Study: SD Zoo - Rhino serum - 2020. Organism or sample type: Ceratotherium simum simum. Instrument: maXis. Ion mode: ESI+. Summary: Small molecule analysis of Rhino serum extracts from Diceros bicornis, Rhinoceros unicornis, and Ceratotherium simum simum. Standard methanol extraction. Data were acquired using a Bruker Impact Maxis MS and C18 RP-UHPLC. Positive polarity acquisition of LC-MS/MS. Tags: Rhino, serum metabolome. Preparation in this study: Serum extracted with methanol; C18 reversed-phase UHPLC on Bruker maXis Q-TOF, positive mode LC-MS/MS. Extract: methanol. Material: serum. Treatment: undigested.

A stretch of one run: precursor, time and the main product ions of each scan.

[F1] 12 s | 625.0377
Strong [>15%]: m/z 622.0284	623.0312
Weak [<15%]: m/z 540.0066	477.9903	558.0166	393.9708	475.9938	455.9878	413.9776	541.0101	415.9727	331.9534

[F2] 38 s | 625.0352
Strong [>15%]: m/z 622.0288	623.0315
Weak [<15%]: m/z 540.0064	477.9896	558.0178	393.9703	455.9884	475.9949	413.9778	541.0087	415.9743	331.9529

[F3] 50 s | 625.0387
Strong [>15%]: m/z 622.0291	623.0319
Weak [<15%]: m/z 540.0073	477.9890	558.0172	393.9716	475.9948	455.9880	415.9721	331.9537	541.0072	413.9767	351.9611	289.9437

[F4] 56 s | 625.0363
Strong [>15%]: m/z 622.0289	623.0320
Weak [<15%]: m/z 540.0063	477.9896	558.0184	393.9718	475.9949	455.9899	415.9719	413.9761	541.0079	331.9544

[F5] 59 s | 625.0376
Strong [>15%]: m/z 622.0289	623.0315
Weak [<15%]: m/z 540.0056	477.9891	558.0169	475.9926	393.9698	455.9881	541.0081	331.9543	413.9780	415.9727	289.9437

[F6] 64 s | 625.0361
Strong [>15%]: m/z 622.0291	623.0322
Weak [<15%]: m/z 540.0063	477.9897	558.0154	475.9939	393.9707	455.9882	415.9720	541.0103	413.9767	331.9539	351.9602

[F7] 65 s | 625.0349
Strong [>15%]: m/z 622.0292	623.0327
Weak [<15%]: m/z 540.0065	477.9897	558.0167	393.9709	475.9953	455.9880	415.9720	413.9785	541.0085	331.9541

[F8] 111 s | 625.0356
Strong [>15%]: m/z 622.0286	623.0316
Weak [<15%]: m/z 540.0059	477.9902	558.0160	475.9948	455.9868	393.9711	541.0076	415.9721	413.9771	331.9530	351.9618

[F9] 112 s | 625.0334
Strong [>15%]: m/z 622.0289	623.0316
Weak [<15%]: m/z 540.0060	477.9902	558.0176	393.9703	475.9940	455.9864	331.9550	413.9772	541.0132	415.9737

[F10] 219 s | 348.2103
Strong [>15%]: m/z 184.1695
Weak [<15%]: m/z 84.0817	123.1162	191.0717	128.1100	235.0987

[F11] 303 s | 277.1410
Strong [>15%]: m/z 201.0464	219.0572	173.0527
Weak [<15%]: m/z 202.0498	220.0597	277.1436	165.0471	194.8589	171.0385

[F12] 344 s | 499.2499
Strong [>15%]: m/z 437.1932	438.1966	143.0012	471.1684	124.9921	185.0119	453.1516	277.0767
Weak [<15%]: m/z 489.1790	123.0434	454.1591	161.0131	203.0261	439.2021	295.0818	259.0676	137.0623	365.0873

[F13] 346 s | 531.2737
Strong [>15%]: m/z 119.0862	133.0653
Weak [<15%]: m/z 120.0897	263.1277	135.0809	91.0551	107.0864	264.1315	129.0560	111.0452	134.0678	117.0700	145.1020	83.0505	157.1008

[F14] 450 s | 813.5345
Strong [>15%]: m/z 813.5360
Weak [<15%]: m/z 411.1980

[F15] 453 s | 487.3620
Strong [>15%]: m/z 487.3610
Weak [<15%]: m/z 133.1020	91.0541	197.0850	97.0688	123.0827	85.0706	149.1001	211.0968	165.0482	295.1590	79.0566	209.0810	149.1331

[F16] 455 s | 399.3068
Strong [>15%]: m/z 399.3096
Weak [<15%]: m/z 343.2178	123.0830	123.0396	169.0894

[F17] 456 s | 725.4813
Strong [>15%]: m/z 725.4828
Weak [<15%]: m/z 181.0800	325.1668	385.1819	401.1682

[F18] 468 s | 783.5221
Strong [>15%]: m/z 783.5225
Weak [<15%]: m/z 123.0416	181.0825	157.0154	237.1439	123.0811

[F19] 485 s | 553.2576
Strong [>15%]: m/z 553.2567
Weak [<15%]: m/z 550.6266	551.6306	419.1905	195.0986	309.1312	420.1941	223.0927	237.1107	551.3469	423.2097	193.0816	139.0721	209.0833	253.1401	197.0806	249.1100	551.3080

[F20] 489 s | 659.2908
Strong [>15%]: m/z 659.2865
Weak [<15%]: m/z 123.0415	239.1267	165.0550	253.1043	369.1887

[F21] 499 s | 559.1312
Strong [>15%]: m/z 559.1322
Weak [<15%]: m/z 197.0766	181.0833	237.1125	287.0082	137.0577	251.1256	195.0995	177.0867	253.1069	123.0437	223.0969	225.0596	267.1169	367.2079	233.1536	265.1414	193.0842

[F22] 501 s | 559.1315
Strong [>15%]: m/z 559.1290
Weak [<15%]: m/z 357.0680	181.0848	255.1216	123.0436	177.0867	195.0971	197.0735	227.0385	301.0626	299.0629	179.0713	209.0836	251.1284	179.1040	239.0881

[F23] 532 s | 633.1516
Strong [>15%]: m/z 633.1502
Weak [<15%]: m/z 329.1550	223.0647	195.0963	209.0796	179.1022	355.0707	357.0700	123.0423	237.1151	279.1252	255.1189	197.0761	225.0611	251.0853	358.0609	631.3371	242.8441

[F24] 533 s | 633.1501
Strong [>15%]: m/z 633.1493
Weak [<15%]: m/z 329.1569	181.0840	123.0413	301.0622	223.0620	357.0712	355.0721	329.2400	137.0570	237.1091	631.4627	311.1451	327.1460	369.1874	295.1554	195.1026	255.1217

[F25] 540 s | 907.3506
Strong [>15%]: m/z 907.3504
Weak [<15%]: m/z 123.0413	137.0563	886.3618	311.1504	515.1950	197.0780	195.1023	905.6170

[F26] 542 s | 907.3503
Strong [>15%]: m/z 907.3499
Weak [<15%]: m/z 515.2004	886.3716

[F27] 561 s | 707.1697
Strong [>15%]: m/z 707.1694
Weak [<15%]: m/z 123.0412	197.0789	325.1658	705.5005	379.1773	311.1423	369.1862	704.5664	181.0886	177.0954	705.3715	211.0977	357.0701	271.1156	139.0746	255.1231	235.1348

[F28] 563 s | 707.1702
Strong [>15%]: m/z 707.1695
Weak [<15%]: m/z 237.1069	123.0426	197.0732	137.0575	705.3757	299.0616	329.1521	181.0850	357.0696	385.1892	223.0625	703.5276	351.1803	139.0744	268.9945	355.0652	267.1171

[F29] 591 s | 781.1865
Strong [>15%]: m/z 781.1868
Weak [<15%]: m/z 123.0421	181.0832	369.1882	355.0707	425.2077	209.0767	361.0282	197.0763	255.1216	237.1095	357.0681	779.5372	327.1409	195.1005	356.0675	779.4413	223.0928

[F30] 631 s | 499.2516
Strong [>15%]: m/z 237.1096	123.0428	195.1001	181.0829	209.0796	179.0680	295.1518	137.0559	193.0847	369.1891	235.1299	311.1504	497.2315	253.1028	267.1228	309.1655	251.1218	165.0522

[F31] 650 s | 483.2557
Strong [>15%]: m/z 237.1108	181.0817	123.0416	295.1513	195.1007	235.1325	481.2747	481.2428	179.0670	293.1368	351.1764	193.0821	483.2574	223.0953	209.0781	197.0777	177.0892	221.1140

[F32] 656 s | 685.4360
Strong [>15%]: m/z 685.4355
Weak [<15%]: m/z 237.1097	137.0557	123.0427	181.0848	193.0841	197.0776	311.1478	329.1584	381.1919	383.1985	211.0954	323.1448	385.1830	295.1493	683.3359	179.0685	195.0987

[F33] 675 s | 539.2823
Strong [>15%]: m/z 282.2793	283.2819	281.2952	299.3038
Weak [<15%]: m/z 237.1109	195.0984	123.0419	295.1517	209.0790	539.2794	179.0690	181.0829	235.1303	251.1259	537.3030	223.0946	351.1749	537.2711

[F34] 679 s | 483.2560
Strong [>15%]: m/z 237.1100	123.0427	295.1513	195.0990	181.0828	483.2583	481.2714	223.0939	193.0831	197.0788	251.1261	351.1757	179.0677	293.1364	353.1926	253.1400	235.1310	163.0732

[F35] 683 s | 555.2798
Strong [>15%]: m/z 123.0419	237.1110	181.0844	295.1526	195.1000	553.2924	137.0595	197.0794	193.0819	552.6337	209.0767	223.0931	235.1319	158.9649	179.0663	293.1375	255.1206	239.1232

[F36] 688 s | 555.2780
Strong [>15%]: m/z 237.1107	123.0431	181.0847	295.1511	251.1255	193.0839	226.9534	209.0803	553.2972	195.0983	137.0582	179.0676	235.1305	309.1661	90.9772	255.1199	311.1458	307.1525

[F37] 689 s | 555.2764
Strong [>15%]: m/z 123.0420	237.1097	181.0846	235.1303	295.1506	137.0578	251.1268	195.0996	311.1463	197.0772	193.0829	179.0690	209.0792	293.1336	552.6393	255.1193	163.0740	216.9221

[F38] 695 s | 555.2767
Strong [>15%]: m/z 237.1114	181.0842	123.0418	195.0992	235.1280	553.2982	552.6354	295.1496	251.1252	179.0668	158.9638	209.0776	193.0826	311.1477	309.1679	555.2833	223.0956	267.1216

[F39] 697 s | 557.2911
Strong [>15%]: m/z 237.1086	123.0417	181.0844	226.9513	195.0992	223.0936	295.1522	209.0798	311.1448	235.1289	158.9655	555.3168	555.2768	197.0807	311.1829	557.2880	351.1831	251.1239

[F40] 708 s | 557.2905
Strong [>15%]: m/z 237.1102	181.0827	123.0422	311.1465	197.0796	295.1513	158.9648	195.0989	137.0578	193.0805	179.0687	555.3016	226.9502	209.0821	309.1682	223.0941	557.2849	255.1176

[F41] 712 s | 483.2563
Strong [>15%]: m/z 237.1097	123.0428	295.1497	181.0840	195.0979	483.2505	197.0782	223.0920	179.0676	293.1361	481.2383	353.1924	481.2774	209.0807	351.1780	267.1195	311.1438	251.1281

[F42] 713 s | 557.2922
Strong [>15%]: m/z 237.1106	181.0830	295.1501	195.1009	226.9526	123.0425	137.0580	311.1431	235.1298	179.0678	555.3132	557.2947	267.1220	555.2756	158.9655	353.1922	253.1051	223.0941

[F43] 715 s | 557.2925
Strong [>15%]: m/z 123.0424	237.1093	181.0841	295.1525	195.0994	137.0578	251.1259	226.9529	311.1464	209.0781	309.1655	223.0938	235.1318	90.9783	555.3174	267.1223	253.1391	179.0669
